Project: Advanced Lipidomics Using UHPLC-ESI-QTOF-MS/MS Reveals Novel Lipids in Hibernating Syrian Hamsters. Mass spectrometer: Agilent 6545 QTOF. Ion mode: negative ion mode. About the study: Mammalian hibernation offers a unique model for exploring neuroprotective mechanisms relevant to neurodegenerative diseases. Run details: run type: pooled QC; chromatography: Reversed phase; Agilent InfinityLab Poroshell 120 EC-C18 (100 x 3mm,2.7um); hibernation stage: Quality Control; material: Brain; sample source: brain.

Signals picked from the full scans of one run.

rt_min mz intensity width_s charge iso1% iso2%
12.18 633.015 1.3e3 3 - - -
12.18 986.820 1.3e3 3 - - -
12.18 722.632 1.2e3 6 - - -
12.18 699.632 8.2e2 2 - - -
12.19 734.592 5.0e3 3 1 46 -
12.19 620.598 2.9e3 3 1 42 -
12.19 1038.786 2.3e3 4 1 60 -
12.19 664.623 2.0e3 5 1 49 -
12.19 938.820 1.7e3 4 1 72 -
12.19 766.626 1.5e3 19 - - -
12.19 742.654 1.5e3 6 - - -
12.19 650.609 1.4e3 3 - - -
12.19 720.608 1.3e3 3 - - -
12.19 720.648 1.3e3 3 - - -
12.19 139.023 8.3e2 4 - - -
12.19 402.998 7.8e2 3 - - -
12.20 793.655 3.3e3 5 1 61 -
12.20 158.974 3.1e3 22 - - -
12.20 213.185 1.1e3 4 - - -
12.20 688.599 1.0e3 2 - - -
12.21 992.698 2.2e3 3 1 58 -
12.21 745.631 2.1e3 5 - - -
12.21 1011.761 1.8e3 4 - - -
12.21 715.618 1.6e3 2 - - -
12.21 1156.704 1.5e3 2 1 64 -
12.21 786.625 8.9e2 5 - - -
12.22 732.650 4.9e3 3 1 55 -
12.22 942.683 3.6e3 3 1 55 -
12.22 910.695 3.6e3 3 1 64 -
12.22 1052.720 3.4e3 3 1 76 -
12.22 1074.702 3.1e3 2 1 59 -
12.22 908.635 2.2e3 3 1 71 -
12.22 1040.802 2.1e3 4 1 71 -
12.22 1469.946 1.7e3 2 1 90 -
12.22 607.565 1.7e3 10 - - -
12.22 1198.692 1.1e3 2 - - -
12.23 826.633 5.6e3 4 1 51 -
12.23 800.616 5.5e3 4 1 47 14
12.23 860.659 3.7e3 2 - - -
12.23 833.629 3.6e3 3 - - -
12.23 900.713 3.0e3 5 1 63 -
12.23 882.619 1.8e3 4 1 64 -
12.23 982.717 1.8e3 3 - - -
12.23 810.608 1.4e3 4 - - -
12.23 911.642 1.2e3 3 - - -
12.23 1037.774 1.0e3 3 - - -
12.23 917.705 9.8e2 3 - - -
12.23 409.404 5.7e3 32 - - -
12.23 876.672 4.5e3 2 1 56 48
12.23 854.708 4.5e3 5 1 51 -
12.23 852.609 3.1e3 3 1 56 -
12.23 878.626 2.3e3 4 1 66 -
12.23 652.595 2.0e3 3 1 58 -
12.23 883.687 1.7e3 4 1 71 -
12.23 904.691 1.6e3 6 - - -
12.23 960.633 1.6e3 3 - - -
12.23 934.612 1.5e3 3 - - -
12.23 885.627 1.4e3 2 - - -
12.23 986.755 1.2e3 2 - - -
12.23 1519.958 9.2e2 5 - - -
12.23 566.523 8.5e2 18 - - -
12.24 1014.787 5.0e3 6 1 64 -
12.24 287.993 3.0e3 366 - - -
12.24 914.726 1.3e3 4 - - -
12.24 577.395 9.1e2 11 - - -
12.24 580.538 8.3e2 16 - - -
12.25 988.772 5.3e3 3 1 68 -
12.25 1026.773 2.2e3 3 1 71 94
12.25 651.555 1.1e3 4 - - -
12.25 1048.756 1.0e3 3 - - -
12.25 625.570 9.9e2 19 - - -
12.26 1054.784 2.1e3 2 1 65 -
12.26 1052.788 1.7e3 4 1 58 -
12.26 205.159 1.5e3 28 - - -
12.26 1545.974 1.1e3 4 1 77 -
12.26 1074.772 8.8e2 2 - - -
12.26 483.307 8.5e2 5 - - -
12.26 565.438 8.2e2 7 - - -
12.27 938.757 5.5e3 3 1 58 23
12.27 581.530 2.6e3 3 - - -
12.27 1056.797 2.4e3 3 1 58 -
12.27 898.734 2.2e3 3 - - -
12.27 579.534 1.8e3 20 - - -
12.27 758.635 8.5e2 4 - - -
12.28 902.685 5.5e3 5 1 62 -
12.28 954.721 4.2e3 3 1 70 30
12.28 928.700 3.6e3 5 1 57 24
12.28 926.692 2.6e3 3 1 59 -
12.28 899.683 2.2e3 4 1 67 -
12.28 410.407 2.0e3 32 - - -
12.28 1036.724 1.9e3 3 1 73 -
12.28 677.569 1.7e3 4 1 50 -
12.28 669.568 1.6e3 2 1 53 -
12.28 1010.703 1.4e3 5 1 65 -
12.28 242.965 9.8e2 31 - - -
12.28 627.523 9.3e2 13 - - -
12.28 741.603 4.6e3 5 1 57 25
12.28 984.687 2.5e3 5 1 55 -
12.28 1495.960 1.5e3 7 1 98 -
12.28 1066.690 1.1e3 4 - - -
12.28 715.019 9.1e2 8 - - -
12.28 782.686 9.1e2 3 - - -
12.28 1517.944 8.6e2 4 - - -
12.29 695.582 4.3e3 4 - - -
12.29 626.359 3.6e3 3 1 38 -
12.29 648.628 2.5e3 3 1 52 -
12.29 860.672 1.5e3 4 1 65 -
12.29 925.697 1.3e3 2 - - -
12.29 736.607 1.3e3 2 - - -
12.29 887.695 9.9e2 2 - - -
12.29 728.559 8.3e2 3 - - -
12.30 691.544 4.6e3 4 1 43 41
12.30 780.588 3.6e3 86 - - -
12.30 884.717 1.9e3 3 1 77 -
12.30 759.614 1.6e3 6 - - -
12.30 240.968 1.5e3 90 - - -
12.30 658.590 1.2e3 4 - - -
12.31 1004.767 1.7e3 3 1 74 -
12.31 755.651 1.6e3 4 1 64 -
12.31 1521.974 1.6e3 6 1 91 48
12.31 721.598 1.2e3 6 - - -
12.31 331.263 9.7e2 2 - - -
12.32 696.604 4.7e3 2 - - -
12.32 752.676 4.1e3 4 1 53 17
12.32 1030.783 2.1e3 3 1 59 -
12.32 652.614 1.8e3 2 1 48 -
12.32 660.628 1.5e3 3 - - -
12.32 1445.943 8.5e2 7 - - -
12.32 806.645 8.4e2 3 - - -
12.33 729.635 4.1e3 4 1 48 -
12.33 780.634 2.8e3 5 1 46 -
12.33 774.622 2.7e3 3 - - -
12.33 1032.797 2.4e3 4 1 62 -
12.33 666.639 2.1e3 4 1 49 -
12.33 727.619 2.0e3 4 1 72 -
12.33 752.609 7.7e2 9 - - -
12.33 670.590 4.0e3 3 1 49 41
12.33 702.614 3.0e3 4 1 41 -
12.33 1471.962 2.9e3 4 1 83 -
12.33 748.607 2.9e3 3 1 57 -
12.33 983.017 2.8e3 6 - - -
12.33 779.634 2.7e3 9 - - -
12.33 664.624 2.6e3 3 1 39 -
12.33 734.664 2.4e3 4 1 53 -
12.33 700.601 1.7e3 3 1 59 -
12.33 634.613 1.5e3 2 - - -
12.33 704.601 1.0e3 3 - - -
12.33 729.025 8.1e2 4 - - -
12.34 842.708 2.0e3 3 1 75 -
12.34 1493.945 1.9e3 3 1 81 -
12.34 759.643 1.6e3 6 1 57 -
12.34 732.626 1.3e3 4 - - -
12.34 871.688 1.2e3 2 - - -
12.34 270.251 8.6e2 3 - - -
12.35 1008.798 2.9e3 3 1 57 28
12.35 1006.782 1.5e3 3 - - -
12.35 982.782 1.4e3 3 1 75 -
12.35 1012.773 1.1e3 2 - - -
12.35 237.080 9.2e2 9 - - -
12.35 1034.810 9.1e2 3 - - -
12.35 878.684 9.0e2 2 - - -
12.35 678.639 7.7e2 3 - - -
12.36 854.708 4.8e3 3 1 55 16
12.36 892.639 3.8e3 4 1 45 22
12.36 948.625 3.2e3 4 1 66 -
12.36 1497.977 2.6e3 4 1 87 -
12.36 890.691 2.0e3 4 - - -
12.36 1519.958 1.9e3 3 1 87 -
12.36 758.607 1.8e3 4 - - -
12.36 1421.946 1.8e3 3 1 81 -
12.36 1030.628 1.7e3 4 1 63 -
12.36 814.632 1.2e3 3 1 68 -
12.36 845.671 1.1e3 2 - - -
12.36 914.728 1.1e3 2 - - -
12.36 1112.631 1.0e3 3 - - -
12.36 1056.645 9.1e2 2 - - -
12.36 917.703 8.7e2 2 - - -
12.36 1038.788 8.6e2 2 - - -
12.36 221.153 8.4e2 35 - - -
12.36 549.524 7.6e2 8 - - -
12.37 239.066 2.8e3 365 - - -
12.37 875.719 2.0e3 5 1 55 -
12.37 974.641 1.9e3 4 1 58 -
12.37 1443.929 1.0e3 2 1 96 -
12.37 1039.791 9.8e2 3 - - -
12.38 1016.803 3.5e3 3 1 64 -
12.38 1042.818 2.1e3 4 1 58 -
12.38 621.581 1.5e3 10 1 47 -
12.38 1040.801 1.4e3 4 1 71 -
12.38 695.550 7.8e2 13 - - -
12.38 1447.962 3.4e3 3 1 87 -
12.38 639.556 2.6e3 3 1 51 -
12.38 1469.944 1.8e3 5 1 99 -
12.38 352.212 9.5e2 3 - - -
12.38 280.978 7.9e2 3 - - -
12.39 641.527 3.8e3 4 1 47 43
12.39 633.458 1.1e3 30 - - -
12.40 692.970 8.0e2 5 - - -
12.41 309.278 3.2e3 4 - - -
12.41 1473.977 2.4e3 7 1 94 -
12.41 1496.963 1.4e3 7 - - -
12.41 337.204 1.2e3 28 - - -
12.41 886.733 8.1e2 2 - - -
12.42 796.702 9.0e2 8 - - -
12.42 399.311 8.3e2 3 - - -
12.42 1397.947 7.6e2 2 - - -
12.43 659.538 2.9e3 3 1 49 50
12.43 799.677 9.9e2 3 - - -
12.43 772.655 8.2e2 5 - - -
12.43 551.008 2.3e3 2 - - -
12.43 1056.800 1.9e3 3 1 75 -
12.43 722.665 1.8e3 3 - - -
12.43 1523.990 1.4e3 6 1 96 54
12.43 494.340 8.4e2 8 - - -
12.43 898.733 8.3e2 2 - - -
12.43 1545.975 8.3e2 4 1 110 -
12.43 259.998 7.9e2 33 - - -
12.44 1423.959 1.1e3 6 1 64 -
12.45 696.649 5.8e3 4 1 43 -
12.45 737.635 2.0e3 3 - - -
12.45 766.691 1.6e3 5 1 52 -
12.45 789.627 1.2e3 100 - - -
12.45 699.623 1.2e3 3 - - -
12.45 483.307 9.4e2 11 - - -
12.46 692.655 3.4e3 3 1 49 -
12.46 738.651 1.4e3 7 1 44 -
12.46 1080.819 1.1e3 5 1 67 -
12.46 744.647 1.0e3 4 - - -
12.46 964.773 9.9e2 3 - - -
12.46 699.628 9.2e2 5 - - -
12.46 769.669 8.8e2 6 - - -
12.46 127.054 7.7e2 30 - - -
12.47 666.639 6.3e3 3 1 55 -
12.47 1018.819 3.2e3 4 1 64 21
12.47 990.788 2.4e3 3 1 62 -
12.47 652.606 1.6e3 14 - - -
12.47 742.650 8.1e2 10 - - -
12.47 771.688 7.7e2 5 - - -
12.48 740.676 5.1e3 4 1 55 16
12.48 746.641 2.2e3 4 1 52 44
12.48 824.658 1.5e3 5 1 49 -
12.48 809.580 1.1e3 72 1 77 -
12.48 678.638 7.9e2 2 - - -
12.48 684.604 6.6e3 3 1 44 39
12.48 762.623 4.5e3 3 1 48 -
12.48 885.702 3.5e3 3 1 55 21
12.48 773.660 1.9e3 4 1 44 -
12.48 743.648 1.8e3 4 - - -
12.48 648.629 1.7e3 3 - - -
12.48 856.723 9.6e2 2 - - -
12.48 808.610 9.6e2 2 - - -
12.49 859.686 2.9e3 3 1 52 -
12.49 1499.993 2.5e3 4 1 109 -
12.49 798.637 1.7e3 4 1 64 -
12.49 1521.975 1.6e3 4 1 108 -
12.49 716.629 1.4e3 3 - - -
12.49 862.662 1.2e3 3 1 57 -
12.49 770.684 1.1e3 6 - - -
12.49 835.641 1.1e3 3 - - -
12.50 828.648 1.6e3 4 1 59 -
12.50 877.671 1.4e3 3 1 69 -
12.50 910.652 9.2e2 13 1 70 -
12.51 745.630 9.9e2 16 - - -
12.52 1032.799 1.5e3 3 1 78 -
12.53 217.002 3.2e3 106 - - -
12.53 743.620 2.8e3 6 1 62 -
12.53 389.274 1.9e3 3 - - -
12.53 294.179 1.1e3 38 - - -
12.53 635.596 1.1e3 15 - - -
12.53 1423.958 7.6e2 4 1 77 -
12.53 1449.977 4.0e3 4 1 76 -
12.53 1471.960 2.5e3 3 1 77 -
12.53 1553.962 8.3e2 3 1 79 -
12.53 870.580 7.6e2 12 - - -
12.54 705.602 2.6e3 4 1 48 -
12.54 679.587 1.4e3 4 - - -
12.55 1475.992 3.4e3 4 1 86 -
12.55 1497.975 2.2e3 3 1 86 -
12.55 325.149 1.2e3 49 - - -
12.55 866.588 1.0e3 26 - - -
12.56 583.544 1.3e3 3 - - -
12.57 1399.963 1.6e3 4 1 101 42
12.57 1421.945 1.2e3 4 1 73 -
12.57 697.599 1.2e3 6 - - -
12.58 749.630 1.5e3 4 1 62 -
12.58 1044.833 7.6e2 5 - - -
12.58 723.613 4.0e3 4 1 43 -
12.58 1447.960 1.6e3 4 1 89 -
12.59 1425.978 2.6e3 4 1 100 60
12.59 930.715 2.1e3 6 1 48 -
12.60 780.707 2.5e3 6 1 60 -
12.60 607.566 1.3e3 10 - - -
12.60 872.635 8.6e2 46 - - -
12.61 1451.993 2.1e3 4 1 98 43
12.61 713.641 1.9e3 4 1 46 -
12.61 783.683 1.2e3 5 - - -
12.61 764.637 7.6e2 2 - - -
12.62 829.583 4.6e3 57 - - -
12.62 807.670 2.4e3 11 - - -
12.62 787.676 1.3e3 4 - - -
12.62 1474.980 1.2e3 3 - - -
12.62 760.657 1.2e3 5 - - -
12.62 338.238 1.2e3 42 - - -
12.62 692.655 1.0e3 8 - - -
12.62 483.306 9.5e2 79 - - -
12.62 686.619 9.3e2 5 - - -
12.62 838.672 9.1e2 5 - - -
12.63 455.277 3.5e3 81 - - -
12.63 757.667 2.9e3 5 1 47 -
12.63 680.654 2.3e3 3 1 36 -
12.63 457.275 1.7e3 70 1 28 -
12.63 812.653 1.6e3 4 1 52 -
12.63 722.666 3.0e3 4 1 54 -
12.63 808.671 2.0e3 7 1 41 -
12.63 482.298 1.8e3 70 - - -
12.63 730.644 1.6e3 6 1 50 46
12.63 1502.007 1.4e3 5 1 90 40
12.63 755.652 1.0e3 6 - - -
12.64 756.661 1.0e3 9 - - -
12.64 743.650 9.5e2 12 - - -
12.65 470.277 3.0e3 80 - - -
12.65 341.198 1.0e3 48 - - -
12.65 119.946 9.0e2 16 - - -
12.65 725.641 8.7e2 3 - - -
12.65 684.588 8.2e2 10 - - -
12.67 1046.850 1.3e3 3 1 70 -
12.68 1020.835 4.5e3 4 1 69 26
12.68 171.101 1.8e3 136 - - -
12.68 994.819 5.4e3 3 1 57 19
12.68 669.558 3.7e3 4 1 49 48
12.68 1018.820 1.3e3 3 1 60 -
12.68 443.258 1.3e3 58 - - -
12.68 992.805 1.2e3 5 1 70 -
12.68 649.613 9.1e2 20 - - -
12.69 695.574 2.5e3 4 1 56 45
12.69 1024.041 2.4e3 355 - - -
12.69 456.280 1.4e3 50 - - -
12.69 471.280 1.0e3 79 - - -
12.69 309.279 9.3e2 6 - - -
12.70 821.686 1.6e3 16 - - -
12.71 745.635 2.1e3 4 - - -
12.71 101.001 1.1e3 6 - - -
12.72 1478.008 2.2e3 5 1 94 48
12.72 713.586 1.9e3 4 1 45 62
12.72 753.566 1.9e3 86 - - -
12.72 1499.990 1.6e3 5 1 79 -
12.73 711.614 4.7e3 4 1 48 20
12.73 763.645 4.4e3 3 1 49 16
12.73 687.569 9.6e2 3 - - -
12.74 450.330 2.1e3 225 - - -
12.75 269.211 2.0e3 399 - - -
12.75 910.653 7.9e2 2 - - -
12.76 1427.994 4.2e3 3 1 89 37
12.76 794.723 9.8e2 5 - - -
12.76 720.589 9.4e2 65 - - -
12.76 1531.978 8.7e2 3 1 87 -
12.77 724.681 4.0e3 6 1 44 16
12.77 1449.975 2.5e3 4 1 86 -
12.77 822.688 1.1e3 16 - - -
12.77 288.994 1.0e3 11 - - -
12.77 720.687 1.0e3 4 1 73 -
12.78 771.682 1.9e3 5 1 43 -
12.78 774.673 1.7e3 5 - - -
12.78 353.203 1.1e3 17 - - -
12.78 798.716 1.1e3 4 - - -
12.78 1454.010 3.1e3 4 1 97 52
12.78 1475.992 2.3e3 4 1 98 -
12.78 801.693 1.3e3 5 1 60 -
12.79 768.707 4.6e3 5 1 60 15
12.79 694.670 2.9e3 4 1 47 -
12.79 1557.995 1.0e3 3 1 88 -
12.79 739.655 1.0e3 4 - - -
12.79 744.661 1.0e3 6 - - -
12.80 890.701 3.6e3 3 1 68 23
12.80 736.681 2.4e3 5 1 55 -
12.82 752.569 1.6e3 85 - - -
12.82 806.987 1.2e3 352 - - -
12.82 157.086 8.1e2 44 - - -
12.83 934.786 1.0e3 2 - - -
12.84 733.635 1.6e3 5 1 51 -
12.85 130.943 8.1e2 10 - - -
12.86 707.618 1.5e3 5 1 50 -
12.86 1060.875 1.1e3 6 1 62 -
12.86 213.148 7.6e2 8 - - -
12.88 101.060 9.0e2 42 - - -
12.88 481.024 1.3e3 173 - - -
12.88 858.948 7.9e2 12 - - -
12.88 663.628 7.7e2 7 - - -
12.89 751.645 1.4e3 5 - - -
12.89 1034.859 1.4e3 8 1 68 -
12.89 725.631 8.7e2 7 - - -
12.91 808.738 1.8e3 5 1 60 -
12.91 1048.866 1.3e3 4 1 76 45
12.91 446.965 9.2e2 22 - - -
12.91 591.019 8.9e2 71 - - -
12.92 835.702 1.3e3 21 - - -
12.92 253.081 1.1e3 91 - - -
12.92 752.649 8.5e2 5 - - -
12.92 849.718 8.2e2 26 - - -
12.93 1022.851 1.3e3 4 1 88 -
